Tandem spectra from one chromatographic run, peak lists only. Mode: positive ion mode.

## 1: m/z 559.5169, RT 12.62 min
Peak m/z       abundance %
90.9752        5
121.0616       4
123.0412       15
132.9872       5
158.9627       9
179.0657       5
180.0725       6
181.0802       6
184.8903       6
195.0991       7
213.0063       5
218.9215       4
221.1109       5
239.0877       4
256.1208       4
280.2649       4
283.1157       8
489.2408       4
557.2948       6
557.3730       4
557.4189       6
557.4840       8
559.5192       100

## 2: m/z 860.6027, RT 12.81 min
Peak m/z       abundance %
137.0560       1
173.1557       1
185.1338       1
211.0939       1
226.9563       2
295.1486       1
371.1708       1
388.9426       1
858.1303       1
858.9401       1
859.0728       1
860.6013       100

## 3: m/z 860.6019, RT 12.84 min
Peak m/z       abundance %
173.1524       2
197.0764       1
347.1048       1
857.6337       1
858.6025       1
860.6026       100

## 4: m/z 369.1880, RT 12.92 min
Peak m/z       abundance %
123.0415       100
179.0699       60
179.0946       38
181.0836       59
209.0783       99
237.1095       97
253.1077       69
255.1275       41
283.2625       44
367.1670       42

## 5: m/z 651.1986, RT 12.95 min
Peak m/z       abundance %
158.9638       3
162.9998       4
173.1513       3
181.0832       3
197.0791       4
209.0780       4
217.1013       4
226.9511       8
307.1442       3
311.1254       3
341.1554       3
343.2199       3
365.1997       3
379.1271       3
381.1968       3
648.4681       5
649.4467       12
651.1998       100

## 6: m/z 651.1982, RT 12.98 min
Peak m/z       abundance %
90.9754        3
123.0394       5
226.9487       5
237.1170       3
295.1508       2
311.1816       3
329.1543       3
349.1645       3
357.1519       3
649.3328       3
649.4523       12
651.1962       100

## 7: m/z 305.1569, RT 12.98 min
Peak m/z       abundance %
167.9953       5
249.1106       6
303.1399       11
303.1805       7
305.1564       100

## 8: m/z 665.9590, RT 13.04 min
Peak m/z       abundance %
123.0395       7
158.9626       14
181.0850       8
193.0882       7
197.0776       12
203.0310       8
209.0742       8
226.9533       18
237.1137       7
247.0945       8
295.1523       9
311.2945       23
383.2049       7
651.1861       14
663.3288       8
663.4323       12
663.4956       10
665.9587       100

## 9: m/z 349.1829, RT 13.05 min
Peak m/z       abundance %
90.9759        7
123.0427       4
205.1189       3
235.1284       3
291.1178       4
291.1582       4
292.1598       3
293.1355       6
347.1712       14
349.1835       100

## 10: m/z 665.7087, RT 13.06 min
Peak m/z       abundance %
123.0424       6
158.9608       6
181.0837       9
209.0787       6
217.1051       9
223.0882       7
226.9538       7
237.1161       6
295.1499       7
311.2934       17
312.2960       6
315.1928       8
336.1464       6
347.1877       6
351.1777       6
371.1671       6
651.4484       7
663.4194       15
663.4775       18
665.7087       100

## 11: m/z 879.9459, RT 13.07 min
Peak m/z       abundance %
209.0786       4
217.1039       4
226.9474       4
233.0394       6
860.2772       12
860.5961       35
860.9348       14
861.2693       7
861.5965       5
879.9484       100

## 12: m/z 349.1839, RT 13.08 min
Peak m/z       abundance %
123.0403       5
158.9647       3
213.0091       5
235.0958       4
291.1176       4
291.1642       6
293.1392       3
347.1651       15
347.2205       4
349.1824       100

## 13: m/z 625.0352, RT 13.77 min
Peak m/z       abundance %
393.9705       3
455.9878       2
475.9935       2
477.9897       5
540.0061       11
558.0161       4
622.0286       100
623.0315       18

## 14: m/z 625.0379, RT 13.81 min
Peak m/z       abundance %
393.9716       2
475.9944       2
477.9892       4
540.0060       11
558.0170       4
622.0287       100
623.0320       17

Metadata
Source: Homo sapiens
Mass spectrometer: maXis
Study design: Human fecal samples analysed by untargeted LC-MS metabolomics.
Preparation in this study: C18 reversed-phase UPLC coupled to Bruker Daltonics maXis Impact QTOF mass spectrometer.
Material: feces
Method: C18 reversed-phase UPLC, Bruker maXis Impact QTOF
Title: ONR - Human- QTOF
Tags: human, fecal
